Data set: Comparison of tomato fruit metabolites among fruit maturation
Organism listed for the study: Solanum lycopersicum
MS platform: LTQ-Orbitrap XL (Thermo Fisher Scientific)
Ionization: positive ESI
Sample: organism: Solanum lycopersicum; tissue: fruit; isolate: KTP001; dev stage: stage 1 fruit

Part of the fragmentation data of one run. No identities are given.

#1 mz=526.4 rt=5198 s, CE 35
m/z 327.1   100 | 509.0   55 | 508.3   5.

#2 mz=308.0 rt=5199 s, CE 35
m/z 307.9   100 | 279.9   79 | 243.9   42 | 265.8   35 | 201.9   13 | 245.0   6 | 290.1   4 | 209.0   4.

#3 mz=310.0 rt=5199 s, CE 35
m/z 309.9   100 | 281.9   81 | 267.8   38 | 246.0   31 | 243.9   14 | 203.8   8 | 247.0   4 | 201.9   4.

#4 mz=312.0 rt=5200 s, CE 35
m/z 311.9   100 | 283.8   92 | 269.8   53 | 246.0   37 | 248.0   16 | 247.2   8 | 205.8   8 | 294.0   7 | 203.9   7 | 249.0   4.

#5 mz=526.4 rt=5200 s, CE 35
m/z 327.1   100 | 509.1   57 | 508.3   6.

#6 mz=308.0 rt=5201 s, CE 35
m/z 307.9   100 | 279.9   83 | 243.9   43 | 265.8   38 | 201.9   13 | 244.9   6 | 290.2   5 | 208.9   4.

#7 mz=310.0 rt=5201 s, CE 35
m/z 309.9   100 | 281.9   79 | 245.8   34 | 267.9   32 | 243.9   14 | 203.8   10 | 247.0   5 | 201.8   3.

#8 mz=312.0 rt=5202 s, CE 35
m/z 311.9   100 | 283.9   78 | 269.9   38 | 246.0   38 | 247.9   14 | 203.8   10 | 295.0   9 | 294.0   7 | 247.2   7 | 205.9   5.

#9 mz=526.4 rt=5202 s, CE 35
m/z 327.1   100 | 509.0   54.

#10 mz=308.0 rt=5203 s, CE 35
m/z 307.9   100 | 279.9   89 | 244.0   40 | 265.9   34 | 201.9   13 | 245.0   8 | 290.0   6 | 208.9   5 | 208.0   4.

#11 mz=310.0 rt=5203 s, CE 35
m/z 309.9   100 | 282.0   87 | 267.8   36 | 245.9   34 | 243.9   17 | 203.8   7 | 247.0   4 | 201.9   4.

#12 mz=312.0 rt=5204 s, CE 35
m/z 311.9   100 | 283.9   83 | 269.8   42 | 245.9   25 | 247.9   14 | 294.1   8 | 203.8   6 | 294.8   5 | 206.0   5 | 246.8   4.

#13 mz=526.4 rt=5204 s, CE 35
m/z 327.1   100 | 509.0   53 | 508.4   6.

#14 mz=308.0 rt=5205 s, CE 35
m/z 307.9   100 | 279.9   83 | 244.0   45 | 265.8   37 | 201.9   12 | 245.0   6 | 290.1   6 | 208.0   4 | 209.0   3.

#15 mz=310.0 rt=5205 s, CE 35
m/z 309.8   100 | 281.9   81 | 267.8   39 | 245.9   32 | 244.0   17 | 203.8   9 | 247.1   5 | 201.9   3.

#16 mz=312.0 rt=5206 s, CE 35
m/z 311.9   100 | 283.9   93 | 269.7   46 | 246.0   38 | 248.0   15 | 294.1   11 | 203.9   11 | 205.8   6 | 247.1   4.

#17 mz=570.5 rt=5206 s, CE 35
m/z 371.1   100 | 553.0   33 | 541.4   7.

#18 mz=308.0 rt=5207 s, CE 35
m/z 307.9   100 | 279.9   83 | 243.9   47 | 265.9   33 | 201.9   13 | 245.0   6 | 290.0   6 | 209.0   4 | 208.1   4.

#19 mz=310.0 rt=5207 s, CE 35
m/z 309.9   100 | 281.9   78 | 267.8   34 | 245.9   31 | 244.0   14 | 203.8   9 | 247.0   5 | 201.9   4.

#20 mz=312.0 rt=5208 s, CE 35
m/z 311.9   100 | 283.9   82 | 269.9   31 | 246.0   28 | 247.9   13 | 203.9   13 | 294.0   9 | 295.0   5 | 248.9   4 | 247.0   4.

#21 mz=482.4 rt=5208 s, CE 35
m/z 465.1   100 | 283.1   74 | 464.4   8.

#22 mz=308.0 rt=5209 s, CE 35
m/z 307.9   100 | 279.9   84 | 243.9   46 | 265.8   36 | 201.8   12 | 244.9   6 | 290.1   4 | 208.0   4.

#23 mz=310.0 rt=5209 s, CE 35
m/z 309.9   100 | 281.9   78 | 267.9   38 | 246.0   29 | 244.0   16 | 203.8   8 | 247.0   4 | 201.9   3.

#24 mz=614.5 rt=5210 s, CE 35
m/z 415.1   100 | 597.0   23 | 449.2   8.

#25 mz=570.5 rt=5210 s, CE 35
m/z 371.1   100 | 553.0   32 | 541.3   6.

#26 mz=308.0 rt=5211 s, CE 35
m/z 307.9   100 | 279.9   80 | 243.9   43 | 265.9   36 | 201.9   12 | 290.0   6 | 245.0   5 | 208.9   4.

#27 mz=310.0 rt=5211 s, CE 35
m/z 309.9   100 | 281.9   75 | 267.9   30 | 246.0   26 | 243.9   13 | 203.9   8 | 201.9   3 | 245.2   3 | 292.1   3.

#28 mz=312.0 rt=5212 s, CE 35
m/z 312.0   100 | 283.9   93 | 269.8   40 | 245.9   39 | 247.9   19 | 203.9   10 | 294.1   7 | 205.7   6 | 247.0   5 | 249.0   5.

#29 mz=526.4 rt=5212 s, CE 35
m/z 327.2   100 | 509.0   62.

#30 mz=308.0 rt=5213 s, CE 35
m/z 307.9   100 | 279.9   76 | 244.0   41 | 265.9   31 | 201.9   11 | 244.9   7 | 290.0   6 | 207.9   3.
